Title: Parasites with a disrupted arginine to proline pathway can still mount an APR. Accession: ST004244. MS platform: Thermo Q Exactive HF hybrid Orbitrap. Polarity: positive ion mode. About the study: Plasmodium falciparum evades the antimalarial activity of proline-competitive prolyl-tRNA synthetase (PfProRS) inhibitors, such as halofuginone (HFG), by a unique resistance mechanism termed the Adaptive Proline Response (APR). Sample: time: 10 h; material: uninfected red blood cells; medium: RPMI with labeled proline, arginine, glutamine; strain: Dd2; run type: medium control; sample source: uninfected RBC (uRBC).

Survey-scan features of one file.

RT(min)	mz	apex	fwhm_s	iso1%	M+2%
6.77	190.144	8.9e5	2	14	-
6.77	190.146	5.6e5	4	22	-
6.77	190.395	4.2e5	4	-	-
6.77	84.731	4.0e5	4	-	-
6.78	770.567	5.3e5	5	-	-
6.79	84.285	2.9e6	3	-	-
6.79	84.396	1.3e6	3	-	-
6.79	189.640	1.2e6	4	-	-
6.79	189.643	9.1e5	4	-	-
6.79	719.577	6.7e5	6	21	-
6.79	189.891	6.5e5	4	-	-
6.79	714.542	6.5e5	4	36	-
6.79	189.894	4.6e5	4	-	-
6.80	184.073	2.7e6	6	-	-
6.80	198.185	2.6e6	2	-	-
6.80	124.087	2.1e6	1	-	-
6.81	84.395	2.0e6	4	-	-
6.81	84.620	1.4e6	4	-	-
6.81	84.732	5.5e5	4	-	-
6.81	704.558	4.5e5	3	-	-
6.81	746.569	3.3e6	4	46	-
6.81	84.508	2.1e6	2	-	-
6.81	718.574	1.4e6	6	-	-
6.81	744.553	1.2e6	4	47	-
6.82	100.076	1.9e6	4	-	-
6.83	748.620	2.5e6	4	47	10
6.83	748.584	2.3e6	3	45	11
6.83	124.087	2.8e6	2	-	-
6.83	196.170	2.2e6	8	-	-
6.83	690.542	6.8e5	3	40	-
6.84	81.617	2.1e6	2	-	-
6.84	730.537	1.2e6	3	49	-
6.84	425.345	9.5e5	3	-	-
6.84	81.729	8.9e5	3	-	-
6.84	81.729	5.8e5	3	-	-
6.84	183.640	5.7e5	3	14	-
6.84	183.643	4.4e5	3	18	-
6.84	198.185	3.5e6	2	-	-
6.84	74.096	1.1e6	2	-	-
6.85	424.341	3.5e6	3	-	-
6.85	81.618	1.8e6	3	-	-
6.85	81.618	1.2e6	2	-	-
6.85	306.206	4.8e5	14	-	-
6.85	720.553	2.2e6	3	44	11
6.86	196.170	2.8e6	3	-	-
6.86	258.170	9.4e5	6	13	-
6.86	199.189	5.3e5	19	-	-
6.87	141.000	6.3e5	5	-	-
6.87	124.087	3.4e6	2	8	-
6.87	216.085	1.0e6	5	-	-
6.88	174.136	7.1e5	1	-	-
6.89	143.118	5.9e5	2	10	-
6.89	124.087	3.4e6	3	-	-
6.89	128.131	4.5e5	1	-	-
6.90	260.106	1.0e6	2	-	-
6.90	382.271	5.1e5	6	-	-
6.91	128.131	2.0e6	1	-	-
6.91	322.237	7.5e5	10	23	-
6.91	143.118	6.6e5	3	-	-
6.91	121.084	5.5e5	1	-	-
6.91	118.065	5.2e5	2	-	-
6.91	776.579	4.1e5	4	57	20
6.91	101.071	1.4e6	6	-	-
6.91	127.125	6.9e5	1	-	-
6.91	398.326	4.3e5	3	22	-
6.92	196.170	2.6e6	3	-	-
6.92	100.076	2.6e6	7	-	-
6.93	158.027	1.4e6	4	-	-
6.93	118.065	6.2e5	3	-	-
6.94	139.131	1.0e6	2	-	-
6.94	221.092	5.1e5	4	12	-
6.94	167.089	3.5e6	2	4	-
6.94	127.125	1.6e6	2	-	-
6.94	121.084	8.8e5	3	-	-
6.94	218.100	8.7e5	2	11	-
6.94	386.326	5.9e5	4	31	-
6.94	103.054	4.9e5	3	-	-
6.95	210.050	6.1e5	4	-	-
6.95	216.085	1.0e6	3	-	-
6.97	196.170	2.8e6	3	-	-
6.97	130.098	5.0e5	2	-	-
6.97	294.206	4.3e5	4	19	-
6.98	100.076	2.5e6	1	-	-
6.98	101.071	1.4e6	5	-	-
6.99	198.185	3.8e6	4	-	-
6.99	100.076	2.6e6	1	-	-
7.00	74.096	1.9e6	3	-	-
7.00	182.081	1.9e6	1	-	-
7.00	101.071	1.7e6	4	6	-
7.00	187.225	1.0e6	2	-	-
7.00	372.310	7.3e5	3	26	-
7.00	130.159	6.3e5	7	9	-
7.00	195.088	5.1e5	17	-	-
7.01	158.027	1.5e6	6	-	-
7.01	216.085	8.4e5	3	-	-
7.01	118.065	4.8e5	2	-	-
7.02	100.076	2.5e6	2	-	-
7.02	165.055	1.5e6	1	-	-
7.02	102.128	6.9e5	2	-	-
7.02	146.165	6.8e5	4	-	-
7.02	130.159	6.7e5	2	-	-
7.04	198.185	3.8e6	3	-	-
7.04	196.170	2.8e6	3	-	-
7.04	100.076	2.5e6	4	-	-
7.04	136.076	1.3e6	2	-	-
7.04	226.045	9.2e5	4	11	-
7.04	188.092	6.1e5	2	-	-
7.04	365.277	5.9e5	3	21	-
7.04	91.054	5.0e5	1	-	-
7.04	124.087	2.9e6	3	-	-
7.04	165.055	2.2e6	1	10	-
7.04	74.096	2.1e6	2	-	-
7.04	182.985	1.4e6	2	-	-
7.04	200.085	1.3e6	4	10	-
7.04	343.295	6.3e5	4	22	-
7.05	141.959	1.3e6	3	-	-
7.05	102.128	7.0e5	4	-	-
7.05	172.956	4.3e5	2	-	-
7.06	174.136	1.7e6	4	-	-
7.06	216.085	7.6e5	10	-	-
7.06	118.065	4.8e5	10	-	-
7.06	146.165	6.8e5	3	-	-
7.06	130.159	5.8e5	5	-	-
7.06	184.073	5.5e5	1	-	-
7.06	124.087	2.4e6	4	-	-
7.06	406.131	1.9e6	4	15	3
7.06	644.425	1.3e6	3	36	8
7.07	74.096	2.4e6	6	-	-
7.07	292.132	1.5e6	4	14	-
7.07	188.092	9.3e5	4	-	-
7.08	303.206	5.0e5	3	-	-
7.09	91.054	1.2e6	4	8	-
7.09	166.086	1.2e6	3	-	-
7.10	102.128	5.8e5	2	-	-
7.11	74.096	1.7e6	4	-	-
7.11	292.190	5.6e5	9	21	-
7.11	184.073	3.6e6	2	-	-
7.11	100.076	2.2e6	1	-	-
7.12	308.221	9.8e5	3	21	-
7.12	198.185	3.2e6	3	-	-
7.12	132.102	1.2e6	1	-	-
7.13	158.027	1.1e6	3	-	-
7.13	678.469	1.5e6	5	-	-
7.13	101.071	4.8e5	2	-	-
7.14	86.096	3.2e6	1	4	-
7.14	91.054	5.1e5	2	-	-
7.14	101.071	4.8e5	1	-	-
7.14	799.667	1.1e6	5	-	-
7.14	679.472	6.1e5	6	20	-
7.16	102.128	4.9e5	3	-	-
7.16	101.071	4.9e5	3	-	-
7.18	187.225	6.3e5	4	-	-
7.18	176.066	6.3e5	2	-	-
7.18	676.453	9.6e5	4	41	-
7.18	152.107	8.1e5	6	-	-
7.19	74.096	2.4e6	1	-	-
7.19	783.636	1.4e6	4	53	-
7.19	102.128	5.7e5	1	-	-
7.19	773.652	5.0e5	4	52	15
7.19	158.027	1.1e6	2	-	-
7.20	138.128	4.1e5	7	-	-
7.20	176.066	1.0e6	1	7	-
7.20	166.086	4.6e5	6	-	-
7.21	102.128	6.6e5	1	-	-
7.21	101.071	4.6e5	3	-	-
7.21	74.096	3.6e6	1	5	-
7.21	182.985	5.5e5	1	5	-
7.22	133.032	5.1e5	1	-	-
7.22	757.620	2.9e6	4	50	-
7.22	759.636	2.7e6	4	52	13
7.22	196.170	2.5e6	7	-	-
7.22	100.076	2.3e6	9	-	-
7.22	733.621	6.7e5	3	47	13
7.22	781.619	4.8e5	4	41	-
7.22	779.602	4.8e5	4	46	-
7.22	664.454	4.5e5	5	41	13
7.23	150.058	3.7e6	1	-	-
7.23	198.185	3.2e6	4	-	-
7.23	102.128	7.2e5	2	-	-
7.23	124.087	9.8e5	5	-	-
7.24	146.165	5.4e5	3	-	-
7.25	118.065	4.9e5	4	-	-
7.25	133.032	2.3e6	2	7	-
7.25	216.085	8.8e5	11	-	-
7.25	194.022	4.2e5	3	8	-
7.26	672.420	1.1e6	4	36	8
7.26	745.621	4.4e5	4	37	10
7.26	104.053	1.1e6	3	-	-
7.26	187.225	8.0e5	12	-	-
7.26	194.154	5.4e5	7	15	-
7.26	130.159	5.0e5	9	-	-
7.26	666.433	4.1e5	4	33	-
7.27	141.959	9.9e5	1	-	-
7.27	182.985	9.6e5	1	5	15
7.27	124.087	8.5e5	4	-	-
7.27	318.167	5.6e5	22	-	-
7.27	228.098	4.9e5	4	10	-
7.27	174.136	4.5e5	5	-	-
7.27	204.159	4.4e5	5	12	-
7.27	208.170	4.1e5	4	15	-
